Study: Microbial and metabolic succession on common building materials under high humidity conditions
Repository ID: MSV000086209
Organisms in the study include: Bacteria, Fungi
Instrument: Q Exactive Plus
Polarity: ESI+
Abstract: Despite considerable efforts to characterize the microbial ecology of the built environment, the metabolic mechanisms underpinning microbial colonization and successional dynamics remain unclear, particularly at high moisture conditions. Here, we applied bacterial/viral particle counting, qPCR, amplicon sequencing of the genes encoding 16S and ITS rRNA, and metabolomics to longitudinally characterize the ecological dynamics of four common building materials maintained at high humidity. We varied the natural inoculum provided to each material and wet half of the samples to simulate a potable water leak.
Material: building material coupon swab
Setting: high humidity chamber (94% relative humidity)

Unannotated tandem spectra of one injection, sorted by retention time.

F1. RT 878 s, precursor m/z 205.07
| m/z | rel. int. |
|---|---|
| 153.8255 | 6 |
| 149.0253 | 100 |
| 121.0300 | 10 |
| 107.0511 | 7 |
| 85.0301 | 13 |
| 57.0713 | 23 |

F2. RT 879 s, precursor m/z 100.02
| m/z | rel. int. |
|---|---|
| 83.8959 | 6 |
| 83.0872 | 100 |
| 83.0507 | 32 |
| 81.0715 | 34 |
| 81.0211 | 7 |
| 79.0560 | 8 |
| 71.0507 | 10 |
| 69.0350 | 11 |
| 62.0642 | 5 |
| 59.0505 | 7 |
| 58.0665 | 39 |
| 55.0558 | 88 |
| 53.0401 | 6 |

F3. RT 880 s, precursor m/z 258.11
| m/z | rel. int. |
|---|---|
| 154.0245 | 7 |
| 153.0202 | 100 |
| 131.0510 | 50 |
| 125.0014 | 10 |
| 107.0870 | 5 |
| 104.1088 | 65 |
| 103.0561 | 25 |
| 95.0869 | 6 |
| 91.0561 | 6 |
| 89.9783 | 5 |
| 86.0982 | 6 |
| 81.0716 | 7 |
| 79.0556 | 6 |
| 75.0278 | 46 |

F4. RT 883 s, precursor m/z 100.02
| m/z | rel. int. |
|---|---|
| 89.9748 | 7 |
| 83.0872 | 85 |
| 83.0509 | 32 |
| 82.0751 | 6 |
| 81.0715 | 49 |
| 79.0558 | 7 |
| 72.8806 | 5 |
| 71.0507 | 7 |
| 69.0351 | 23 |
| 59.0507 | 7 |
| 58.0666 | 30 |
| 58.0303 | 5 |
| 55.0558 | 100 |
| 53.0401 | 8 |

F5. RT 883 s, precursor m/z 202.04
| m/z | rel. int. |
|---|---|
| 161.0981 | 100 |
| 155.8728 | 6 |
| 147.1195 | 7 |
| 146.0748 | 9 |
| 133.1028 | 8 |
| 110.0522 | 5 |
| 105.0715 | 13 |
| 80.9527 | 6 |
| 80.9472 | 5 |
| 79.0558 | 5 |
| 72.8797 | 6 |
| 55.0559 | 4 |
| 52.9558 | 4 |

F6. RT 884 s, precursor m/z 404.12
| m/z | rel. int. |
|---|---|
| 362.2428 | 9 |
| 361.2429 | 27 |
| 360.2410 | 20 |
| 322.7204 | 3 |
| 300.3693 | 3 |
| 169.0368 | 4 |
| 167.0577 | 10 |
| 153.0231 | 10 |
| 152.0267 | 12 |
| 151.0442 | 14 |
| 151.0261 | 57 |
| 150.0472 | 29 |
| 149.0467 | 100 |
| 89.9762 | 4 |

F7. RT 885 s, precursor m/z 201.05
| m/z | rel. int. |
|---|---|
| 114.9511 | 44 |
| 110.0577 | 40 |
| 102.0932 | 81 |
| 98.9861 | 45 |
| 95.0874 | 49 |
| 89.9771 | 48 |
| 88.0774 | 100 |
| 83.9883 | 40 |
| 72.8811 | 40 |
| 69.0714 | 45 |
| 57.0713 | 68 |
| 55.0556 | 70 |

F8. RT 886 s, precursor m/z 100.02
| m/z | rel. int. |
|---|---|
| 83.0873 | 77 |
| 83.0510 | 41 |
| 82.0749 | 6 |
| 81.0718 | 48 |
| 80.9766 | 4 |
| 79.0559 | 18 |
| 71.0508 | 23 |
| 69.0351 | 27 |
| 59.0508 | 10 |
| 58.0668 | 34 |
| 55.0559 | 100 |
| 55.0194 | 4 |
| 55.0027 | 4 |
| 53.0401 | 19 |

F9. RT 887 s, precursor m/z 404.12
| m/z | rel. int. |
|---|---|
| 362.2431 | 12 |
| 361.2433 | 35 |
| 360.2426 | 23 |
| 169.0376 | 6 |
| 168.0597 | 4 |
| 167.0581 | 14 |
| 153.0222 | 4 |
| 152.0260 | 21 |
| 151.0439 | 14 |
| 151.0260 | 55 |
| 150.0470 | 34 |
| 149.0468 | 100 |
| 89.9770 | 4 |
| 72.8796 | 4 |

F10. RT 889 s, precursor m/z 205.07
| m/z | rel. int. |
|---|---|
| 161.1764 | 7 |
| 149.0252 | 100 |
| 138.0567 | 9 |
| 121.0301 | 13 |
| 113.8768 | 9 |
| 89.9749 | 6 |
| 85.0300 | 11 |
| 57.0714 | 15 |

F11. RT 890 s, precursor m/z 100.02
| m/z | rel. int. |
|---|---|
| 83.0872 | 54 |
| 83.0507 | 36 |
| 81.0717 | 54 |
| 80.9850 | 5 |
| 80.9797 | 5 |
| 79.0559 | 10 |
| 72.8809 | 6 |
| 71.0507 | 21 |
| 69.0350 | 12 |
| 59.0509 | 8 |
| 58.0667 | 29 |
| 57.0349 | 4 |
| 55.0559 | 100 |
| 53.0401 | 7 |

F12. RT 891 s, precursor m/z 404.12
| m/z | rel. int. |
|---|---|
| 362.2392 | 7 |
| 361.2453 | 22 |
| 360.2442 | 15 |
| 198.9937 | 4 |
| 183.1264 | 4 |
| 169.0376 | 6 |
| 167.0574 | 14 |
| 153.0227 | 6 |
| 152.0263 | 10 |
| 151.0430 | 29 |
| 151.0259 | 63 |
| 150.0467 | 37 |
| 149.0468 | 100 |
| 89.9749 | 4 |

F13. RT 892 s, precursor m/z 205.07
| m/z | rel. int. |
|---|---|
| 149.0253 | 100 |
| 142.8465 | 7 |
| 121.0671 | 17 |
| 121.0303 | 11 |
| 107.0511 | 13 |
| 85.0303 | 15 |
| 57.0715 | 15 |

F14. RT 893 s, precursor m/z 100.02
| m/z | rel. int. |
|---|---|
| 83.0872 | 78 |
| 83.0508 | 44 |
| 81.0715 | 63 |
| 79.0560 | 17 |
| 71.0507 | 19 |
| 69.0350 | 37 |
| 59.0506 | 16 |
| 58.0666 | 50 |
| 55.0558 | 100 |
| 53.0400 | 13 |

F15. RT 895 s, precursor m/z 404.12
| m/z | rel. int. |
|---|---|
| 362.2408 | 5 |
| 361.2437 | 27 |
| 360.2413 | 25 |
| 309.2457 | 3 |
| 273.1492 | 3 |
| 169.0369 | 11 |
| 167.0583 | 12 |
| 153.0235 | 12 |
| 152.0266 | 14 |
| 151.0442 | 19 |
| 151.0260 | 78 |
| 150.0479 | 32 |
| 149.0468 | 100 |
| 113.8778 | 4 |

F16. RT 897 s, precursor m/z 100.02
| m/z | rel. int. |
|---|---|
| 89.9782 | 8 |
| 83.0872 | 75 |
| 83.0507 | 44 |
| 82.0750 | 12 |
| 81.0715 | 60 |
| 81.0019 | 9 |
| 79.0559 | 8 |
| 71.0507 | 31 |
| 69.0351 | 41 |
| 59.0508 | 6 |
| 58.0666 | 41 |
| 55.0558 | 100 |
| 53.0401 | 10 |

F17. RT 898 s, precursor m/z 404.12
| m/z | rel. int. |
|---|---|
| 362.2427 | 13 |
| 361.2434 | 32 |
| 360.2403 | 23 |
| 303.9423 | 3 |
| 276.8270 | 3 |
| 169.0374 | 11 |
| 167.0574 | 15 |
| 153.0230 | 10 |
| 152.0262 | 18 |
| 151.0431 | 15 |
| 151.0261 | 60 |
| 150.0463 | 31 |
| 149.0467 | 100 |
| 89.9744 | 2 |
